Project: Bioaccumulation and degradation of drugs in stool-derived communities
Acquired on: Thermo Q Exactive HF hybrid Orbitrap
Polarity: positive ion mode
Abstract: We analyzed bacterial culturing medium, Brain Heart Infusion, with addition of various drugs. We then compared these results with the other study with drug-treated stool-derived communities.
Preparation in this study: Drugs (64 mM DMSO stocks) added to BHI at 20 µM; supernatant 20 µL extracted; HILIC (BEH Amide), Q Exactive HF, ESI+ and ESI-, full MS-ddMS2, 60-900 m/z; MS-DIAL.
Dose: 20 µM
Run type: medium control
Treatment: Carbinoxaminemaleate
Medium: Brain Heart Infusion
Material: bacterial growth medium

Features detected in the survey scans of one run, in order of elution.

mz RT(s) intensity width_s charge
259.1654 40 1.6e6 11 -
170.0813 40 1.1e6 2 -
186.1125 40 7.6e5 2 -
339.1373 40 2.9e6 3 -
104.0709 40 1.6e6 5 -
301.1183 40 1.3e6 4 -
336.1665 40 1.3e6 3 -
83.0216 40 8.3e5 3 -
217.9773 41 2.4e6 6 -
138.0914 41 4.1e6 7 -
149.0710 41 3.0e6 4 -
204.0868 41 1.1e6 3 -
275.1602 41 1.1e6 3 -
180.9420 41 6.7e5 5 -
227.1391 42 4.4e6 6 -
236.9627 42 4.4e6 4 -
229.1547 42 1.9e6 5 -
421.2445 42 1.7e6 4 -
108.0447 42 1.6e6 5 -
188.0918 42 1.4e6 5 -
122.0964 42 8.6e5 2 -
209.9439 42 7.8e5 5 -
135.0555 42 1.2e6 3 -
233.0956 42 8.7e5 3 -
218.9757 42 6.3e5 6 -
117.0060 42 3.1e6 5 -
220.9762 42 1.6e6 10 -
236.0952 42 9.5e5 4 -
97.0400 42 6.4e5 8 -
108.0008 42 6.1e5 4 -
128.5139 43 2.3e6 5 -
207.1856 43 2.0e6 6 -
142.1228 43 4.8e5 6 -
173.1286 43 4.5e6 7 1
124.0871 43 4.0e6 4 -
168.0632 43 3.0e6 2 -
199.9753 43 1.5e6 3 -
208.0969 43 1.1e6 5 -
198.1126 43 1.1e6 8 -
368.9026 43 7.2e5 2 -
278.0144 43 5.2e5 2 -
186.1126 43 4.5e5 3 -
122.0966 43 3.4e6 4 1
128.0708 43 2.2e6 7 -
331.9152 43 1.2e6 2 -
296.1354 43 9.1e5 5 -
213.1023 43 8.5e5 4 -
301.1759 43 6.2e5 4 -
296.0328 43 5.2e5 2 -
222.9718 43 4.4e5 2 -
241.0268 43 4.2e5 2 -
112.0759 43 3.7e5 6 -
96.0448 43 3.5e5 6 -
114.0916 44 1.5e6 11 -
201.1235 44 1.4e6 5 -
263.9990 44 1.4e6 2 -
241.1700 44 1.3e6 5 -
239.1390 44 8.1e5 6 -
223.9884 44 7.2e5 17 -
132.0657 44 6.0e5 3 -
177.1023 44 5.7e5 5 -
141.0006 44 5.3e5 11 -
680.4800 44 5.1e5 3 -
227.0115 44 5.0e5 2 -
387.2026 44 3.9e5 5 -
114.0552 44 2.1e6 4 -
370.2338 44 1.3e6 7 1
511.2556 44 1.1e6 5 -
342.0747 44 1.1e6 3 -
301.0482 44 8.6e5 4 -
196.0582 44 7.5e5 2 -
296.0693 44 6.9e5 3 -
156.0656 45 3.7e6 3 -
174.0762 45 2.1e6 3 -
186.9810 45 1.6e6 16 -
309.1557 45 1.1e6 6 -
237.1235 45 6.2e5 5 -
211.1443 45 5.2e5 7 -
241.1547 45 4.1e5 6 -
202.1074 45 4.0e5 6 -
245.1285 45 3.5e5 5 -
159.1129 45 1.5e6 6 -
212.0917 45 7.5e5 6 -
141.9834 45 5.5e5 7 -
163.0867 45 5.1e5 6 -
224.1395 45 5.0e5 5 -
113.0712 45 4.6e5 5 -
200.0918 45 4.1e5 6 -
266.1501 45 3.8e5 3 -
283.1652 45 3.4e5 6 -
252.1232 45 6.8e5 7 -
288.1344 45 6.6e5 4 -
439.1321 45 5.3e5 3 -
171.1128 45 4.5e5 6 -
273.1445 45 3.8e5 3 -
128.9509 45 3.5e5 4 -
61.0402 46 1.3e6 4 -
247.1076 46 7.4e5 5 -
345.0793 46 4.0e5 2 -
196.0970 46 3.7e5 6 -
